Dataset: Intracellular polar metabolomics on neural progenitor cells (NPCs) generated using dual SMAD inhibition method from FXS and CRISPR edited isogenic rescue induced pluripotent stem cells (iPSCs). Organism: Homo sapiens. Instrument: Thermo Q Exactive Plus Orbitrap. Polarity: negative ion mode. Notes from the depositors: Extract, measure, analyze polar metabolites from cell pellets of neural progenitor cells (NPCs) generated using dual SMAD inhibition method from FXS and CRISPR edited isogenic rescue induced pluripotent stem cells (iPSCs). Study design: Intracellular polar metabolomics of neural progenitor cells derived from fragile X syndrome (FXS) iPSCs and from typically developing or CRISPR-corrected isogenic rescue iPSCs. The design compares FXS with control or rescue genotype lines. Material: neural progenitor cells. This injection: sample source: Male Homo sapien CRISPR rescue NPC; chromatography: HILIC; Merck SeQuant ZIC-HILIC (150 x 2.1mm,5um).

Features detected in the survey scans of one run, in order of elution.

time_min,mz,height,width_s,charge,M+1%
0.68,126.030,9.9e4,6,-,-
0.68,106.036,9.9e4,7,-,-
0.68,121.059,9.8e4,7,-,-
0.68,106.043,9.7e4,7,-,-
0.68,160.070,9.2e4,7,-,-
0.68,149.054,8.9e4,23,-,-
0.68,141.030,8.5e4,9,-,-
0.68,122.054,8.1e4,10,-,-
0.71,100.998,1.5e5,19,-,-
0.85,119.043,8.6e4,33,-,-
0.85,122.054,8.0e4,13,-,-
0.88,76.003,3.8e5,10,-,-
0.88,147.030,2.3e5,20,-,-
0.88,137.046,1.8e5,10,-,-
0.88,97.003,1.8e5,10,-,-
0.88,155.035,1.7e5,19,-,-
0.88,94.040,1.5e5,12,-,-
0.88,117.045,1.4e5,35,-,-
0.88,158.054,1.3e5,7,-,-
0.88,182.046,1.2e5,29,-,-
0.88,123.030,1.2e5,12,-,-
0.88,95.060,1.2e5,27,-,-
0.88,201.089,1.2e5,17,-,-
0.88,197.083,1.1e5,29,-,-
0.88,123.066,1.1e5,13,-,-
0.88,190.061,1.1e5,27,-,-
0.88,149.082,1.1e5,14,-,-
0.88,215.093,1.1e5,26,-,-
0.88,178.073,1.1e5,27,-,-
0.88,154.061,1.1e5,9,-,-
0.88,187.073,1.0e5,14,-,-
0.88,155.045,1.0e5,12,-,-
0.88,217.084,9.9e4,7,-,-
0.88,217.073,9.6e4,33,-,-
0.88,137.054,9.6e4,6,-,-
0.88,144.019,9.4e4,26,-,-
0.88,76.987,9.4e4,10,-,-
0.88,146.046,9.0e4,32,-,-
0.88,168.041,8.3e4,9,-,-
0.88,175.025,8.0e4,33,-,-
0.88,126.030,8.0e4,9,-,-
0.88,141.030,7.9e4,9,-,-
0.88,139.014,7.9e4,14,-,-
0.88,174.041,7.6e4,12,-,-
0.88,124.059,7.5e4,6,-,-
0.90,157.013,8.4e4,79,-,-
0.90,118.926,7.6e4,42,-,-
0.95,169.061,7.5e4,25,-,-
0.97,152.038,8.8e4,26,-,-
1.02,119.043,1.1e5,14,-,-
1.02,92.032,1.0e5,13,-,-
1.02,216.052,7.9e4,27,-,-
1.02,93.045,7.8e4,6,-,-
1.02,136.014,7.7e4,6,-,-
1.05,139.039,8.3e4,40,-,-
1.07,121.029,1.6e5,29,-,-
1.07,170.081,7.5e4,33,-,-
1.12,132.038,7.7e4,9,-,-
1.17,94.003,3.9e5,6,-,-
1.17,76.003,3.5e5,6,-,-
1.17,100.998,1.4e5,13,-,-
1.17,79.029,1.2e5,6,-,-
1.17,137.046,1.1e5,6,-,-
1.17,84.019,1.1e5,6,-,-
1.17,136.014,1.1e5,23,-,-
1.17,217.073,9.7e4,20,-,-
1.17,83.032,8.9e4,9,-,-
1.17,220.084,8.3e4,4,-,-
1.17,123.030,8.1e4,12,-,-
1.17,164.057,7.9e4,6,-,-
1.17,135.038,7.4e4,12,-,-
1.26,133.991,9.5e4,30,-,-
1.26,99.925,7.7e4,17,-,-
1.29,182.046,1.0e5,43,-,-
1.29,207.088,7.5e4,7,-,-
1.36,121.028,1.7e5,16,-,-
1.43,140.045,1.6e5,26,-,-
1.43,190.062,1.0e5,23,-,-
1.43,93.045,9.6e4,27,-,-
1.43,204.052,8.7e4,35,-,-
1.45,76.003,3.9e5,6,-,-
1.45,94.003,3.1e5,19,-,-
1.45,98.035,1.7e5,25,-,-
1.45,97.003,1.6e5,17,-,-
1.45,115.014,1.5e5,19,-,-
1.45,147.030,1.5e5,26,-,-
1.45,104.024,1.4e5,20,-,-
1.45,123.030,1.3e5,4,-,-
1.45,100.003,1.3e5,6,-,-
1.45,151.061,1.2e5,26,-,-
1.45,94.040,1.2e5,19,-,-
1.45,108.032,1.1e5,25,-,-
1.45,79.029,1.1e5,19,-,-
1.45,172.070,1.1e5,23,-,-
1.45,218.068,1.1e5,35,-,-
1.45,123.066,1.0e5,7,-,-
1.45,137.046,1.0e5,16,-,-
1.45,73.016,1.0e5,10,-,-
1.45,121.003,9.9e4,50,-,-
1.45,187.073,9.5e4,25,-,-
1.45,180.077,8.9e4,29,-,-
1.45,112.003,8.7e4,23,-,-
1.45,126.030,7.9e4,14,-,-
1.45,216.052,7.6e4,23,-,-
1.48,121.028,1.3e5,6,-,-
1.48,155.045,9.1e4,48,-,-
1.53,154.061,9.3e4,20,-,-
1.57,149.054,8.5e4,16,-,-
1.57,119.043,8.1e4,17,-,-
1.60,215.093,9.6e4,19,-,-
1.60,132.039,7.5e4,12,-,-
1.62,136.014,9.9e4,14,-,-
1.62,92.032,8.8e4,26,-,-
1.62,106.044,8.3e4,6,-,-
1.62,149.082,8.2e4,17,-,-
1.65,218.104,1.1e5,20,-,-
1.65,136.039,1.1e5,88,-,-
1.65,115.029,1.0e5,13,-,-
1.65,121.059,9.6e4,16,-,-
1.65,99.925,7.6e4,14,-,-
1.65,149.071,7.4e4,26,-,-
1.67,210.931,1.2e5,61,-,-
1.67,144.066,8.0e4,16,-,-
1.69,139.039,8.2e4,14,-,-
1.69,127.003,8.1e4,65,-,-
1.69,170.081,7.4e4,7,-,-
1.77,745.504,6.8e5,7,1,45
1.77,771.520,6.2e5,9,1,52
1.77,799.551,4.1e5,9,1,49
1.77,797.535,2.5e5,9,1,63
1.77,795.520,1.6e5,6,1,58
1.77,85.950,1.2e5,7,-,-
1.77,769.504,1.1e5,7,-,-
1.77,743.489,1.1e5,7,-,-
1.77,172.051,8.8e4,14,-,-
1.77,122.054,8.8e4,16,-,-
1.77,321.211,8.1e4,9,-,-
1.77,106.048,7.6e4,14,-,-
1.77,463.265,8.2e4,9,2,55
1.79,747.520,7.4e5,9,1,52
1.79,719.488,1.1e5,6,-,-
1.79,838.562,9.3e4,6,-,-
1.79,265.137,8.5e4,6,-,-
1.79,439.114,7.7e4,4,-,-
1.79,409.405,7.5e4,10,1,33
1.81,883.536,5.7e5,9,1,55
1.81,788.546,5.2e5,11,1,41
1.81,887.566,4.1e5,10,1,54
1.81,760.515,3.7e5,9,1,43
1.81,861.551,3.2e5,9,1,55
1.81,421.227,2.9e5,8,1,21
1.81,758.499,2.8e5,10,1,49
1.81,784.515,2.3e5,6,-,-
1.81,812.546,2.1e5,10,1,64
1.81,810.531,2.0e5,9,1,52
1.81,393.769,1.7e5,7,2,40
1.81,859.536,1.6e5,7,-,-
1.81,814.560,1.3e5,7,-,-
1.81,309.174,1.2e5,7,-,-
1.81,333.171,8.6e4,9,-,-
1.81,489.278,7.5e4,9,1,31
1.82,279.164,8.4e5,7,1,15
1.82,473.283,3.2e5,7,1,31
1.82,433.141,1.1e5,10,1,24
1.82,378.746,1.1e5,6,2,32
1.84,392.761,4.4e5,7,2,35
1.84,764.525,2.9e5,9,1,54
1.84,740.525,2.2e5,14,1,56
1.84,379.754,1.4e5,5,2,43
1.84,833.520,1.3e5,7,1,53
1.84,564.345,1.2e5,10,1,35
1.84,365.343,1.1e5,9,-,-
1.84,724.529,8.2e4,10,-,-
1.84,237.117,7.4e4,6,-,-
1.84,580.340,1.6e5,10,1,35
1.84,298.156,1.6e5,13,-,-
1.84,596.335,1.4e5,11,1,44
1.84,367.358,9.0e4,9,1,21
1.86,742.541,6.8e5,20,-,-
1.86,714.509,3.3e5,16,1,54
1.86,722.514,2.1e5,14,-,-
1.86,239.060,1.9e5,15,-,-
1.86,79.956,1.7e5,16,-,-
1.86,311.296,1.7e5,7,1,18
1.86,750.547,1.6e5,14,-,-
1.86,342.247,1.2e5,7,1,21
1.86,307.264,1.1e5,12,1,19
1.86,293.143,9.8e4,7,-,-
1.86,313.079,8.0e4,11,-,-
1.86,325.311,7.5e4,12,-,-
1.87,429.374,4.9e5,10,1,33
1.87,536.505,2.5e5,8,1,35
1.87,305.249,1.7e5,13,1,27
1.87,277.145,1.6e5,9,-,-
1.87,255.245,1.4e5,11,-,-
1.87,309.280,1.4e5,10,-,-
1.87,223.028,1.3e5,17,-,-
1.87,368.263,1.0e5,9,1,40
1.87,277.185,8.8e4,16,-,-
1.87,688.493,8.6e4,19,-,-
1.87,295.159,8.1e4,6,-,-
1.87,697.292,7.9e4,9,1,39
1.89,509.289,1.9e5,11,1,28
1.89,269.249,1.8e5,13,-,-
1.89,388.156,1.7e5,7,-,-
1.89,303.233,1.6e5,12,-,-
1.89,279.127,1.3e5,8,-,-
1.89,328.232,8.1e4,7,-,-
1.89,872.602,7.6e4,7,-,-
1.89,447.135,6.2e5,9,1,20
1.89,297.244,3.4e5,13,1,21
1.89,279.233,2.0e5,14,1,20
1.91,847.592,6.3e5,17,1,35
1.91,253.217,5.9e5,13,1,17
1.91,844.572,4.4e5,14,1,42
1.91,716.525,2.3e5,19,1,33
1.91,269.131,1.8e5,7,1,16
1.91,312.291,1.5e5,11,1,27
1.91,291.160,1.2e5,8,-,-
1.91,209.085,8.1e4,6,-,-
1.91,752.561,8.0e4,16,-,-
1.91,751.548,7.9e4,7,-,-
1.91,281.143,7.6e4,10,-,-
1.91,241.217,4.9e5,11,1,17
1.91,417.241,8.4e4,36,-,-
1.93,645.451,4.6e5,18,1,40
1.93,743.544,3.5e5,19,1,48
1.93,697.482,2.3e5,14,-,-
1.93,239.201,1.4e5,10,-,-
1.93,870.588,1.1e5,9,-,-
1.94,671.467,6.6e5,17,-,-
1.94,699.498,3.1e5,17,1,47
1.94,299.259,2.2e5,12,-,-
1.94,643.435,1.3e5,19,1,46
1.94,237.077,1.2e5,7,-,-
1.94,229.054,1.1e5,7,-,-
1.94,669.451,1.0e5,16,1,52
1.96,673.482,6.0e5,24,1,39
1.96,269.212,3.8e5,11,1,17
1.96,790.525,3.5e5,14,1,49
1.96,766.526,3.2e5,14,1,29
1.96,236.096,2.6e5,9,1,7
1.96,816.541,2.0e5,13,-,-
1.96,255.222,1.7e5,11,-,-
1.96,355.168,1.4e5,13,1,23
1.96,263.142,1.1e5,10,-,-
1.96,842.557,9.5e4,10,-,-
1.96,91.176,8.1e4,20,-,-
1.96,445.273,9.2e4,19,1,25
1.96,239.129,7.8e4,15,-,-
1.98,205.159,7.0e5,13,1,15
1.98,213.186,3.3e5,11,-,-
1.98,385.179,1.5e5,9,1,28
1.98,225.186,1.4e5,9,-,-
1.98,279.088,1.2e5,7,-,-
1.98,255.197,8.5e4,10,-,-
1.98,233.155,7.9e4,10,-,-
1.98,183.138,7.8e4,11,-,-
1.99,271.228,3.4e5,13,-,-
1.99,672.471,3.1e5,15,-,-
1.99,689.476,1.8e5,13,1,55
1.99,265.108,1.5e5,10,-,-
1.99,698.486,1.4e5,15,-,-
1.99,249.149,1.4e5,14,1,15
2.00,269.140,4.0e5,9,1,17
2.00,197.154,2.5e5,11,-,-
2.00,764.507,2.2e5,6,-,-
2.00,221.154,1.3e5,20,-,-
2.00,78.958,1.2e5,23,-,-
2.00,313.239,8.7e4,17,-,-
2.00,806.592,8.4e4,24,-,-
2.00,243.196,8.1e4,11,-,-
2.01,265.157,9.3e4,9,-,-
2.03,211.134,4.8e5,11,1,14
2.03,185.154,3.4e5,11,-,-
2.03,147.030,1.5e5,24,-,-
2.03,199.073,1.4e5,17,-,-
2.03,149.035,1.4e5,26,-,-
2.03,172.070,1.3e5,26,-,-
2.03,207.139,1.3e5,14,-,-
2.03,151.061,1.2e5,17,-,-
2.03,96.044,1.1e5,20,-,-
2.03,158.054,1.1e5,6,-,-
2.03,92.032,9.9e4,7,-,-
2.03,189.041,9.5e4,6,-,-
2.03,161.060,9.1e4,9,-,-
2.03,108.032,9.0e4,11,-,-
2.03,122.054,8.8e4,6,-,-
2.03,195.138,8.7e4,10,-,-
2.03,119.043,8.1e4,6,-,-
2.03,121.059,8.0e4,6,-,-
2.03,180.077,7.6e4,14,-,-
2.03,362.173,1.5e5,9,-,-
2.05,530.326,2.1e5,10,1,36
2.05,217.976,9.3e4,7,-,-
2.05,804.577,7.9e4,20,-,-
2.06,524.300,3.2e5,10,1,26
2.06,642.488,7.6e4,23,1,51
2.08,253.145,5.2e5,9,1,18
2.08,209.154,3.6e5,9,-,-
2.08,522.284,2.7e5,10,1,28
2.08,134.894,1.2e5,24,-,-
2.08,700.530,1.1e5,34,-,-
2.08,504.311,9.0e4,13,-,-
2.08,169.123,7.8e4,10,-,-
2.08,225.149,7.7e4,14,-,-
2.08,365.140,2.7e5,14,1,25
2.08,502.295,2.5e5,10,1,27
2.08,599.321,1.8e5,13,1,30
2.08,417.156,8.7e4,11,1,28
2.10,500.279,5.2e5,10,1,29
2.10,763.562,5.0e5,24,1,42
2.10,462.300,3.8e5,10,1,26
2.10,616.472,3.7e5,23,-,-
2.10,528.310,1.4e5,11,-,-
2.10,506.326,1.4e5,12,-,-
2.10,209.094,1.3e5,7,-,-
2.10,262.112,1.2e5,7,-,-
2.10,464.315,2.7e5,11,1,22
2.10,597.306,1.0e5,13,1,28
2.12,480.311,3.5e5,10,1,28
2.12,165.040,3.0e5,13,-,-
2.12,158.126,2.5e5,13,-,-
2.12,255.067,1.6e5,8,1,12
2.12,329.191,1.5e5,7,1,16
2.12,213.149,1.0e5,11,-,-
2.13,436.284,4.0e5,11,1,22
2.15,155.107,3.5e5,9,-,-
2.15,849.472,2.8e5,11,1,37
2.15,582.342,1.8e5,9,1,34
2.15,893.499,1.8e5,11,1,52
2.15,806.449,1.2e5,10,-,-
2.15,149.096,1.0e5,7,-,-
2.15,584.358,9.2e4,11,-,-
2.15,218.979,7.9e4,6,-,-
2.17,452.279,4.8e5,10,1,23
2.17,177.091,4.5e5,10,-,-
2.17,761.419,3.6e5,10,1,36
2.17,717.393,2.9e5,11,-,-
2.17,450.263,1.7e5,10,1,26
2.17,677.397,1.6e5,8,1,36
2.17,223.110,1.5e5,9,-,-
2.17,199.133,1.2e5,20,-,-
2.17,937.525,1.1e5,9,-,-
2.17,155.070,1.1e5,10,-,-
2.17,721.424,1.0e5,10,-,-
2.17,119.049,1.0e5,7,-,-
2.20,673.366,3.6e5,10,1,34
2.20,556.326,3.0e5,10,1,25
2.20,805.446,2.8e5,11,-,-
2.20,99.044,1.3e5,33,-,-
2.20,435.252,1.2e5,13,1,25
2.20,633.371,9.5e4,11,1,36
2.20,115.029,8.6e4,6,-,-
2.20,141.091,8.4e4,17,-,-
2.20,170.046,7.9e4,7,-,-
2.20,182.046,7.7e4,19,-,-
2.20,189.041,7.6e4,6,-,-
2.22,98.035,1.9e5,7,-,-
2.22,248.096,1.8e5,9,1,15
2.22,629.340,1.7e5,10,1,30
2.22,115.014,1.5e5,19,-,-
2.22,409.236,1.5e5,11,1,20
2.22,104.024,1.2e5,10,-,-
2.22,176.082,1.2e5,33,-,-
2.22,718.397,1.2e5,9,-,-
2.22,147.055,8.7e4,14,-,-
2.22,179.034,8.6e4,10,-,-
2.22,106.043,8.4e4,9,-,-
2.22,119.043,7.7e4,9,-,-
2.22,136.014,7.5e4,6,-,-
2.22,617.475,1.4e5,24,-,-
2.22,585.314,7.4e4,11,1,35
2.24,166.017,1.1e5,16,-,-
2.24,152.034,9.4e4,23,-,-
2.27,199.115,2.8e5,9,-,-
2.27,152.001,1.5e5,16,-,-
2.27,79.956,1.3e5,17,-,-
2.27,154.983,9.7e4,16,-,-
2.27,122.975,8.0e4,17,-,-
2.27,242.176,4.6e5,7,1,15
2.29,158.035,2.0e5,19,-,-
2.29,117.045,1.2e5,26,-,-
2.29,217.976,1.1e5,6,-,-
2.29,149.054,9.6e4,9,-,-
2.29,217.073,8.7e4,11,-,-
2.29,139.003,8.6e4,17,-,-
2.29,136.039,8.4e4,21,-,-
2.29,175.025,8.1e4,9,-,-
2.29,208.934,8.1e4,10,-,-
2.29,235.073,7.5e4,4,-,-
2.31,203.001,4.8e5,10,-,-
2.31,212.057,9.3e4,27,-,-
2.31,103.002,8.5e4,7,-,-
2.31,150.041,8.3e4,24,-,-
2.34,84.027,1.3e5,26,-,-
2.34,100.003,1.1e5,19,-,-
2.34,135.011,1.1e5,19,-,-
2.34,415.140,9.8e4,9,1,26
2.34,144.066,9.6e4,14,-,-
